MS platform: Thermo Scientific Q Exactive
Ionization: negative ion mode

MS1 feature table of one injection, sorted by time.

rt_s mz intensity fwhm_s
192 113.036 3.1e4 30
192 125.024 2.8e4 25
193 130.135 3.2e5 6
193 252.055 2.7e5 5
193 219.087 2.1e5 6
193 150.023 7.3e4 6
193 402.359 4.2e4 59
193 141.092 3.9e4 38
193 217.035 3.3e4 3
193 259.082 3.3e4 6
193 170.046 3.3e4 5
193 108.030 3.1e4 10
193 243.087 2.9e4 12
193 245.066 2.9e4 7
193 180.030 2.8e4 18
193 122.976 1.9e5 9
193 71.014 1.8e5 8
193 203.092 1.3e5 9
193 127.077 1.1e5 10
193 217.072 8.5e4 8
193 213.077 7.4e4 39
193 124.991 6.0e4 7
193 200.986 5.6e4 6
193 191.056 5.2e4 15
193 149.061 4.5e4 153
193 235.082 3.8e4 10
193 121.972 3.2e4 10
193 72.009 3.1e4 74
193 233.067 3.1e4 5
194 187.061 2.3e5 12
194 201.077 1.7e5 16
194 203.056 7.2e4 17
194 247.119 4.5e4 38
194 135.895 4.0e4 14
194 209.012 3.5e4 4
194 167.002 3.1e4 7
194 172.106 2.8e4 109
194 173.082 2.6e5 13
194 194.906 6.8e4 30
194 160.033 4.1e4 6
194 237.209 3.9e4 5
194 170.081 3.0e4 12
195 238.039 1.4e5 9
195 136.892 1.2e5 12
195 138.971 9.0e4 14
195 158.009 7.0e4 19
195 147.030 6.1e4 17
195 76.970 5.5e4 42
195 152.035 3.8e4 81
195 239.023 2.9e4 5
196 205.072 2.6e5 19
196 265.083 6.6e4 14
196 83.001 6.4e4 8
196 210.008 3.3e4 12
196 96.977 3.2e4 20
196 95.980 5.4e4 24
196 86.025 4.8e4 23
197 154.982 3.6e4 14
197 375.202 3.0e4 28
197 131.084 1.2e5 29
197 158.127 3.9e4 62
197 112.052 3.6e4 27
198 179.038 2.1e5 12
198 80.965 3.8e4 11
198 91.030 2.9e4 47
199 131.035 2.2e5 73
199 131.071 1.2e5 180
199 227.202 8.9e4 112
199 156.998 8.7e4 75
199 246.005 8.4e4 12
199 271.228 4.2e4 129
199 119.947 3.8e4 30
199 269.249 3.0e4 92
199 242.078 4.1e4 16
200 206.942 5.0e4 134
200 213.186 4.6e4 63
200 256.236 2.5e5 114
200 82.030 1.3e5 80
200 226.075 7.6e4 25
201 161.045 2.4e5 49
201 106.041 1.2e5 24
202 115.077 2.4e5 93
202 156.001 1.4e5 70
202 136.991 6.6e4 90
202 96.046 5.6e4 18
202 295.264 3.0e4 58
202 143.108 2.4e5 104
202 229.992 3.9e4 20
202 253.031 3.3e4 30
203 297.153 2.1e5 62
203 101.061 1.6e5 84
203 87.045 1.4e5 72
203 140.035 9.6e4 26
203 299.202 7.2e4 69
203 156.005 6.0e4 64
203 83.050 4.8e4 24
203 187.107 3.0e4 108
203 121.073 2.8e4 7
203 430.390 7.8e4 56
203 211.134 5.2e4 123
203 80.917 4.2e4 96
203 166.994 4.0e4 180
204 241.217 5.5e4 80
205 184.025 4.7e4 23
205 460.330 3.3e4 29
205 170.081 2.9e4 21
205 132.092 1.3e5 35
205 339.200 6.5e4 51
205 166.996 4.8e4 21
205 200.174 4.2e4 45
205 118.023 3.2e4 65
206 253.086 1.7e5 24
206 156.060 2.8e4 64
206 109.041 1.3e5 178
206 301.217 6.9e4 71
206 102.028 6.8e4 23
206 144.958 5.8e4 18
206 84.009 2.8e4 65
207 94.030 6.3e4 94
207 102.056 5.2e4 105
207 115.921 3.2e4 29
207 154.940 2.8e4 66
207 166.984 2.8e4 44
208 325.184 3.3e5 67
208 199.170 2.2e5 83
208 297.243 7.0e4 134
208 144.959 5.3e4 14
208 213.094 3.9e4 24
208 176.984 3.4e4 37
208 255.197 3.2e4 68
208 202.072 2.7e4 31
208 171.139 1.8e5 99
209 141.070 1.5e5 14
209 150.039 8.0e4 25
209 182.009 3.7e4 29
209 100.040 3.6e4 30
211 130.040 3.2e5 7
211 140.964 1.4e5 13
211 161.936 3.4e4 31
212 130.135 3.3e5 9
212 155.064 2.9e4 64
212 294.094 2.9e4 20
213 128.072 2.4e5 29
213 230.047 7.9e4 23
213 149.047 8.0e4 28
214 282.084 2.8e4 18
215 519.347 3.1e4 59
215 248.973 2.9e4 74
215 146.046 3.1e4 22
216 185.155 6.0e4 116
218 78.919 3.1e4 110
218 114.936 1.1e5 25
218 164.058 7.7e4 15
219 181.966 5.4e4 37
220 83.001 4.7e4 10
220 120.988 3.1e4 10
220 241.156 3.2e4 68
221 204.971 3.5e4 22
224 105.046 3.6e4 148
224 79.957 2.4e5 29
224 123.964 1.2e5 8
224 246.981 3.3e4 33
226 165.034 2.8e5 26
226 114.936 1.1e5 9
226 140.963 1.7e5 6
226 164.000 4.3e4 21
227 129.092 1.2e5 95
228 181.135 7.1e4 152
229 272.007 4.4e4 22
229 83.001 5.1e4 6
230 182.921 3.7e4 8
230 245.043 2.0e5 41
230 521.033 6.2e4 9
230 310.997 5.8e4 27
230 205.160 5.8e4 55
230 564.997 4.9e4 13
231 418.001 1.0e5 13
231 273.000 8.3e4 21
231 543.015 4.7e4 13
231 419.957 3.9e4 8
231 250.145 3.8e4 102
231 341.979 3.8e4 7
231 187.003 3.6e4 16
231 286.978 2.9e4 20
232 150.023 1.4e5 10
232 125.004 1.3e5 17
232 113.989 3.5e4 108
232 132.992 3.1e4 63
232 106.981 1.1e5 17
233 125.007 3.2e5 13
233 141.070 1.8e5 5
233 81.953 6.7e4 13
233 181.070 2.2e5 30
233 499.051 5.4e4 9
233 187.072 3.8e4 12
233 646.048 2.8e4 7
234 130.040 1.1e5 11
234 251.018 4.5e4 10
234 111.947 3.1e4 23
234 151.061 3.7e4 63
234 83.050 2.7e4 7
235 123.963 3.2e5 5
235 164.035 1.9e5 44
235 119.050 5.0e4 33
235 80.965 2.9e4 16
235 208.025 2.9e4 36
236 353.007 4.2e4 27
236 120.035 7.5e4 147
236 163.040 6.3e4 36
237 120.980 4.7e4 17
238 122.025 6.6e4 82
238 137.987 3.4e4 13
238 130.135 6.2e4 7
239 141.071 2.1e5 4
239 376.968 2.9e4 34
239 167.010 2.3e5 36
239 176.093 1.4e5 22
239 327.063 3.4e4 31
240 211.000 9.4e4 37
241 140.964 2.1e5 9
241 130.040 5.3e4 14
242 186.104 2.5e5 180
242 262.070 6.1e4 38
242 114.936 1.3e5 7
243 121.031 2.4e5 155
243 183.005 2.2e5 43
245 83.001 4.1e4 8
245 130.040 3.5e4 8
246 168.013 5.2e4 30
247 114.936 1.4e5 4
247 130.135 3.2e4 7
247 121.073 2.8e4 7
250 140.963 2.3e5 4
252 148.906 8.6e4 25
252 142.925 2.8e4 59
253 182.922 8.6e4 12
254 160.935 3.2e5 60
254 159.939 9.8e4 61
256 120.979 4.0e4 9
256 311.975 3.5e4 28
256 148.906 1.4e5 5
256 226.019 3.9e4 20
256 269.964 3.0e4 25
258 138.020 2.5e5 178
259 141.070 2.6e5 17
259 140.964 1.9e5 6
259 210.016 5.8e4 21
259 157.994 2.8e4 29
259 124.051 2.4e5 4
259 116.112 1.5e5 5
259 148.906 1.4e5 3
259 116.031 8.2e4 4
259 103.025 7.2e4 41
260 165.038 2.0e5 64
260 163.988 2.9e4 88
261 222.016 1.6e5 35
261 164.042 9.3e4 56
261 253.031 5.5e4 29
261 222.096 3.9e4 15
261 257.103 3.7e4 19
262 140.963 2.7e5 10
262 97.030 6.3e4 102
262 119.934 4.1e4 18
262 120.987 4.0e4 105
262 167.071 5.1e4 27
262 426.198 4.6e4 23
262 176.984 3.4e4 43
262 269.139 3.4e4 17
262 368.156 3.3e4 19
262 380.156 3.0e4 20
262 224.166 2.9e4 14
263 187.003 9.0e4 9
263 102.020 8.6e4 11
263 180.030 7.4e4 44
263 195.077 5.0e4 24
263 146.054 3.4e4 18
263 156.075 3.2e4 15
263 212.060 3.1e4 11
263 389.218 3.0e4 13
263 140.035 2.9e4 14
263 166.014 1.5e5 43
263 124.991 1.3e5 18
263 180.033 5.8e4 10
263 271.119 4.6e4 11
263 349.187 4.5e4 12
263 120.018 3.8e4 15
263 197.082 3.6e4 81
263 140.987 3.4e4 18
263 259.155 3.3e4 9
263 224.031 2.8e4 14
264 241.108 9.0e4 10
264 163.024 8.7e4 9
264 147.066 7.6e4 15
264 219.087 7.2e4 21
264 83.049 6.6e4 14
264 357.192 4.8e4 9
264 199.009 4.2e4 14
264 155.083 3.8e4 18
264 449.239 3.7e4 5
264 230.103 3.7e4 12
264 161.884 3.4e4 17
264 195.103 3.2e4 19
264 163.015 3.2e4 21
264 212.031 3.2e4 9
264 359.208 3.0e4 8
264 315.181 3.0e4 43
265 155.071 2.9e5 13
265 114.056 2.3e5 17
265 185.082 2.2e5 180
265 177.077 1.8e5 18
265 277.129 1.5e5 37
265 135.045 1.4e5 135
265 217.108 1.2e5 12
265 363.203 9.3e4 10
265 198.954 8.4e4 11
265 184.098 7.7e4 84
265 289.129 7.5e4 28
265 301.166 7.3e4 14
265 139.077 6.6e4 8
265 137.061 5.8e4 11
265 122.061 5.6e4 12
265 321.156 5.5e4 10
265 164.984 5.3e4 89
265 148.040 4.9e4 38
265 120.017 4.3e4 12
265 329.161 4.0e4 10
265 433.244 4.0e4 9
265 352.213 3.9e4 10
265 345.192 3.9e4 12
265 119.947 3.9e4 37
265 307.140 3.9e4 26
265 196.025 3.8e4 16
265 419.229 3.8e4 12
265 403.234 3.8e4 9
265 415.234 3.8e4 6
265 155.108 3.7e4 171
265 331.140 3.6e4 15
265 152.919 3.6e4 8
265 110.976 3.5e4 14
265 333.192 3.5e4 9
265 301.129 3.4e4 12
265 139.040 3.4e4 35
265 225.113 3.4e4 9
265 327.181 3.2e4 11
265 280.957 3.1e4 22
265 313.165 2.9e4 5
265 111.947 2.9e4 6
265 519.347 2.9e4 34
265 153.982 2.9e4 9
265 289.166 2.8e4 10
265 259.119 2.7e5 19
265 143.991 2.5e5 12
265 198.075 2.3e5 26
265 97.066 2.1e5 14
265 159.887 1.6e5 14
265 231.087 1.4e5 18
265 161.082 1.3e5 15
265 317.160 1.2e5 12
265 215.051 1.2e5 11
265 459.327 1.1e5 12
265 233.103 1.0e5 20
265 305.161 1.0e5 11
265 243.124 1.0e5 34
265 111.045 8.6e4 25
265 82.041 8.3e4 180
265 275.114 7.6e4 11
265 375.202 7.0e4 9
265 183.066 7.0e4 183
265 303.145 6.9e4 12
265 105.955 6.9e4 15
265 299.150 6.5e4 11
265 150.921 6.3e4 9
265 139.015 6.1e4 28
265 361.187 6.1e4 12
265 133.992 5.8e4 14
265 437.239 5.2e4 6
265 421.244 4.9e4 8
265 196.011 4.7e4 12
265 345.155 4.1e4 11
265 319.140 3.9e4 12
265 377.218 3.5e4 8
265 227.092 3.3e4 16
265 231.124 3.2e4 39
265 118.005 3.1e4 83
265 109.066 3.1e4 8
265 165.067 3.1e4 20
265 140.072 2.9e4 31
265 200.093 2.9e4 6
266 113.061 2.6e5 12
266 125.007 2.5e5 11
266 124.984 2.3e5 15
266 135.971 1.7e5 39
266 99.045 1.5e5 15
266 265.075 1.4e5 13
266 203.092 1.1e5 33
266 190.036 1.1e5 9
266 273.134 1.1e5 18
266 333.156 9.2e4 14
266 165.030 8.2e4 11
266 275.150 7.8e4 12
